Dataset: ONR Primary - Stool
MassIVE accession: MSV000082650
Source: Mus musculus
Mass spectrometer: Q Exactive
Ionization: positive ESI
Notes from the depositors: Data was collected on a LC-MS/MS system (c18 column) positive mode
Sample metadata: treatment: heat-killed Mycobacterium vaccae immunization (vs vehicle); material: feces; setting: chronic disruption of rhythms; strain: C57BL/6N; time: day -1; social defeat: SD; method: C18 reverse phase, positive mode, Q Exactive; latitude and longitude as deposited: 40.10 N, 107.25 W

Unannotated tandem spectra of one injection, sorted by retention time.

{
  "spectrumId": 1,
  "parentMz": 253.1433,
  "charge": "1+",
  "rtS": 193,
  "peak_list": [[81.0701, 35], [93.0699, 36], [95.0491, 13], [95.0858, 26], [97.0649, 22], [105.0700, 23], [107.0854, 31], [109.0650, 38], [121.0646, 94], [127.0750, 26], [139.0754, 94], [145.1015, 14], [147.1172, 51], [161.1325, 21], [171.1169, 30], [175.1123, 25], [189.1270, 49], [193.1224, 64], [199.1108, 41], [217.1222, 100], [235.1329, 60], [253.1414, 66]]
}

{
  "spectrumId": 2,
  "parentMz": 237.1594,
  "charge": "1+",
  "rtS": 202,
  "peak_list": [[67.0544, 3], [72.0811, 58], [93.0700, 3], [107.0491, 23], [121.0649, 8], [149.0599, 33], [185.0357, 4], [220.1334, 100], [237.1615, 53]]
}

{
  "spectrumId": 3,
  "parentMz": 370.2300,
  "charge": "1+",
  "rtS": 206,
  "peak_list": [[81.0700, 4], [109.8565, 3], [149.0965, 3], [238.8508, 4], [311.7701, 4], [348.1578, 3], [370.2289, 100]]
}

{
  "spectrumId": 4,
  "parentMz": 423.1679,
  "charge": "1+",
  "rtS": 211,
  "peak_list": [[57.9877, 4], [59.9979, 4], [74.0716, 9], [84.0812, 11], [95.0853, 6], [110.0708, 5], [123.0790, 9], [270.1942, 7], [270.2286, 6], [293.1166, 6], [315.8170, 5], [334.8900, 5], [423.1620, 100]]
}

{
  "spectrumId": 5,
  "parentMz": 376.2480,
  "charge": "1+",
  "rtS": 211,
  "peak_list": [[52.0512, 4], [72.0810, 4], [79.0547, 4], [93.0703, 4], [120.0815, 5], [180.1382, 7], [208.1333, 75], [238.7362, 5], [250.2598, 5], [300.9956, 4], [330.2432, 27], [376.2510, 100]]
}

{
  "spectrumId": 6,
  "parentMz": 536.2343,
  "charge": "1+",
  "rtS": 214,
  "peak_list": [[58.0688, 2], [82.9355, 2], [83.8783, 2], [184.0739, 3], [500.2121, 11], [518.2213, 15], [536.2346, 100]]
}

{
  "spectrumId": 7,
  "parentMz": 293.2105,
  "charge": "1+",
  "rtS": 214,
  "peak_list": [[67.0546, 21], [69.0703, 26], [79.0544, 20], [81.0337, 18], [81.0701, 46], [93.0699, 24], [95.0490, 25], [95.0856, 30], [105.0700, 25], [107.0855, 30], [109.0648, 21], [119.0855, 24], [121.1012, 21], [123.0804, 57], [131.0858, 18], [133.1011, 22], [137.0959, 22], [147.1171, 17], [151.1120, 31], [163.1119, 20], [275.2005, 54], [293.2089, 100]]
}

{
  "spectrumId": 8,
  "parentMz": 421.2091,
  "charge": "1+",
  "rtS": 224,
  "peak_list": [[69.0702, 6], [74.0717, 5], [84.0808, 10], [91.9118, 8], [93.0701, 6], [107.0852, 6], [109.1011, 6], [131.0856, 5], [137.0461, 9], [137.0975, 5], [144.1479, 6], [147.1171, 6], [157.1019, 6], [173.1334, 6], [187.1481, 5], [222.1275, 5], [266.0695, 6], [421.2128, 100]]
}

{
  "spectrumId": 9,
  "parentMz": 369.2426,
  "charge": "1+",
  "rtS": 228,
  "peak_list": [[81.0701, 13], [93.0699, 10], [95.0855, 16], [107.0857, 11], [145.1012, 13], [147.1168, 9], [157.1015, 10], [159.1172, 12], [185.1323, 12], [195.1174, 10], [197.1326, 19], [199.1477, 11], [209.1332, 12], [211.1484, 14], [223.1483, 11], [227.1430, 12], [243.1380, 14], [305.2258, 33], [323.2367, 47], [333.2216, 17], [351.2332, 57], [369.2398, 100]]
}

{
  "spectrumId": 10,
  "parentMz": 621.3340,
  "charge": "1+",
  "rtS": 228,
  "peak_list": [[124.0758, 38], [164.0710, 22], [166.0863, 54], [174.0559, 7], [269.1285, 8], [271.1450, 7], [279.1123, 17], [297.1226, 40], [310.1315, 8], [311.1391, 23], [312.1463, 7], [313.1537, 33], [337.1177, 48], [338.1257, 16], [339.1327, 46], [357.1450, 8], [373.1754, 100], [436.2226, 18], [464.2213, 25], [465.2242, 18], [478.1983, 21], [603.2858, 13]]
}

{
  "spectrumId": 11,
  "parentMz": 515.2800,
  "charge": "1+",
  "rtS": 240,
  "peak_list": [[95.0857, 7], [110.0713, 13], [130.0863, 7], [135.9935, 7], [138.1324, 5], [156.0767, 10], [167.9495, 5], [306.7513, 7], [515.2803, 100]]
}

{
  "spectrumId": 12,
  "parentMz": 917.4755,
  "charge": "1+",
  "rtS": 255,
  "peak_list": [[59.9311, 4], [110.9652, 5], [232.8619, 5], [355.2625, 28], [356.2664, 20], [373.2739, 27], [374.2777, 21], [389.0291, 6], [393.2117, 26], [411.2214, 56], [429.2302, 47], [447.2416, 46], [509.1877, 9], [527.1992, 100], [528.1963, 8], [545.2085, 6]]
}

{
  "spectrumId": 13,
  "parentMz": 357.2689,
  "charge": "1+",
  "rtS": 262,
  "peak_list": [[81.0701, 14], [93.0698, 11], [95.0854, 14], [105.0701, 12], [107.0854, 12], [119.0857, 10], [121.1014, 9], [131.0856, 10], [133.1012, 10], [134.1043, 8], [136.1204, 8], [145.1015, 12], [146.1048, 12], [147.1173, 9], [159.1170, 14], [160.1202, 13], [161.1331, 8], [186.1360, 9], [200.1513, 9], [214.1668, 14], [242.1988, 8], [357.2709, 100]]
}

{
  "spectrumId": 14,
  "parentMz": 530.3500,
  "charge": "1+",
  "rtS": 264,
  "peak_list": [[141.8938, 7], [168.9047, 8], [194.8984, 9], [236.1485, 15], [368.1820, 8], [530.3505, 100]]
}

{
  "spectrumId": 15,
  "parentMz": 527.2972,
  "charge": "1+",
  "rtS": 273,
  "peak_list": [[95.0855, 3], [104.1069, 8], [112.0082, 3], [184.0728, 4], [411.2193, 12], [441.1919, 4], [447.2399, 4], [527.2957, 100]]
}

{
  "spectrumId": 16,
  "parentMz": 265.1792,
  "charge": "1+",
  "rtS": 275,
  "peak_list": [[55.0548, 5], [67.0545, 31], [69.0703, 5], [79.0544, 10], [81.0701, 31], [83.0857, 11], [93.0699, 16], [95.0854, 47], [107.0856, 12], [109.1013, 24], [119.0855, 11], [121.1011, 12], [125.0962, 5], [131.0854, 5], [133.1012, 9], [135.1167, 6], [139.0753, 100], [145.1013, 5], [153.0910, 59], [201.1639, 14], [247.1695, 10], [265.1768, 50]]
}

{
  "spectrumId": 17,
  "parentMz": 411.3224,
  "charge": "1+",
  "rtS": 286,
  "peak_list": [[81.0699, 13], [93.0700, 9], [95.0855, 9], [105.0698, 7], [107.0856, 13], [109.1012, 10], [119.0856, 10], [121.1012, 11], [131.0859, 9], [133.1010, 11], [135.1167, 8], [145.1012, 9], [147.1170, 11], [149.1320, 13], [159.1170, 9], [161.1324, 11], [173.1328, 18], [175.1484, 9], [187.1480, 15], [199.1485, 4], [393.2770, 4], [411.3264, 100]]
}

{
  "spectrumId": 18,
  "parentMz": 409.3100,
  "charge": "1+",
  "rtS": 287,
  "peak_list": [[81.0700, 33], [95.0855, 47], [105.0699, 24], [107.0857, 34], [109.1013, 25], [119.0855, 47], [121.1012, 47], [131.0856, 21], [133.1009, 36], [135.1170, 28], [145.1015, 37], [147.1167, 28], [157.1010, 41], [159.1173, 38], [161.1329, 43], [171.1168, 22], [173.1326, 32], [175.1476, 26], [187.1477, 37], [199.1481, 66], [391.2954, 22], [409.3075, 100]]
}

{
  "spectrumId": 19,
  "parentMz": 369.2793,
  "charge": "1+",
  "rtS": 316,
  "peak_list": [[81.0700, 72], [83.0852, 22], [93.0702, 21], [95.0855, 53], [105.0700, 58], [107.0854, 55], [115.0753, 24], [119.0856, 22], [121.1013, 61], [133.1015, 54], [135.1169, 55], [145.1013, 49], [147.1163, 89], [149.1328, 21], [159.1169, 100], [161.1324, 74], [173.1323, 25], [185.1326, 28], [199.1481, 31], [209.1340, 25], [213.1637, 71], [319.2417, 22]]
}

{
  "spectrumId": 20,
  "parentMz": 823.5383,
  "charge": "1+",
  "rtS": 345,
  "peak_list": [[91.9104, 3], [395.2266, 5], [413.2359, 52], [431.2467, 59], [432.2469, 4], [449.2576, 100], [450.2576, 9], [467.2697, 13]]
}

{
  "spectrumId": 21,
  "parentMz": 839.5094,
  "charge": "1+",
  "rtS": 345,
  "peak_list": [[63.9502, 4], [80.9101, 4], [187.9232, 5], [409.1835, 18], [411.1098, 4], [411.1979, 100], [427.1922, 16], [429.2093, 83], [430.2123, 4], [445.2776, 5], [447.2182, 8]]
}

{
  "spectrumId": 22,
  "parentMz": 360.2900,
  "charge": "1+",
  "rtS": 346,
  "peak_list": [[81.0700, 34], [82.0734, 22], [93.0699, 19], [95.0855, 38], [96.0889, 29], [107.0856, 23], [108.0890, 21], [109.1012, 26], [110.1046, 29], [121.1010, 24], [134.1045, 18], [135.1169, 33], [136.1201, 38], [148.1205, 26], [150.1361, 19], [162.1362, 22], [202.1671, 17], [216.1825, 25], [217.1859, 17], [249.1747, 21], [263.1907, 22], [360.2885, 100]]
}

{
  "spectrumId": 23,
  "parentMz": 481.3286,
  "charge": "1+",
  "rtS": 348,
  "peak_list": [[80.0943, 2], [82.0734, 3], [95.0857, 3], [126.0219, 13], [225.0054, 3], [229.1209, 3], [230.8301, 3], [338.2540, 5], [341.2085, 5], [374.1039, 3], [397.2714, 10], [463.2705, 5], [481.3325, 100]]
}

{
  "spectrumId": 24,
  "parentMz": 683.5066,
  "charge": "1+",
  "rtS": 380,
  "peak_list": [[91.9106, 7], [169.1144, 7], [268.8461, 7], [331.7210, 7], [443.3552, 10], [683.5048, 100]]
}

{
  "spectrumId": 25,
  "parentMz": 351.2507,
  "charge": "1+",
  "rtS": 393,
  "peak_list": [[63.9883, 5], [95.0860, 7], [183.2111, 5], [233.9504, 7], [333.1707, 13], [351.2516, 100]]
}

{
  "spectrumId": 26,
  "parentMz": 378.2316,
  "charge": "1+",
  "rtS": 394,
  "peak_list": [[95.0856, 3], [173.1331, 3], [199.1481, 3], [243.0902, 26], [261.1025, 9], [319.1940, 42], [337.2050, 100], [338.2087, 5], [355.2158, 47], [356.2179, 4]]
}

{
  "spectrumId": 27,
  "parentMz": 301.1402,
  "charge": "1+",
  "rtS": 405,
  "peak_list": [[85.0290, 13], [165.0558, 15], [251.9321, 19], [259.1455, 18], [273.1591, 100], [294.7405, 17]]
}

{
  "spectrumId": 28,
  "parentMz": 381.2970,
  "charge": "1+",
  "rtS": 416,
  "peak_list": [[57.9333, 3], [126.8410, 3], [163.9052, 3], [228.2041, 4], [321.2103, 5], [322.2141, 14], [339.2256, 5], [340.2245, 18], [358.2372, 4], [381.2954, 100]]
}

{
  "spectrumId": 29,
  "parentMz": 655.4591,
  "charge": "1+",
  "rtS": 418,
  "peak_list": [[335.1658, 17], [337.1824, 100], [338.1849, 6], [355.1933, 54]]
}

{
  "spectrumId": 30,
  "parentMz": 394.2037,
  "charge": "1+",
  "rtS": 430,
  "peak_list": [[95.0856, 3], [123.0440, 29], [351.1630, 12], [353.1767, 36], [369.1698, 10], [371.1883, 100], [375.2881, 9]]
}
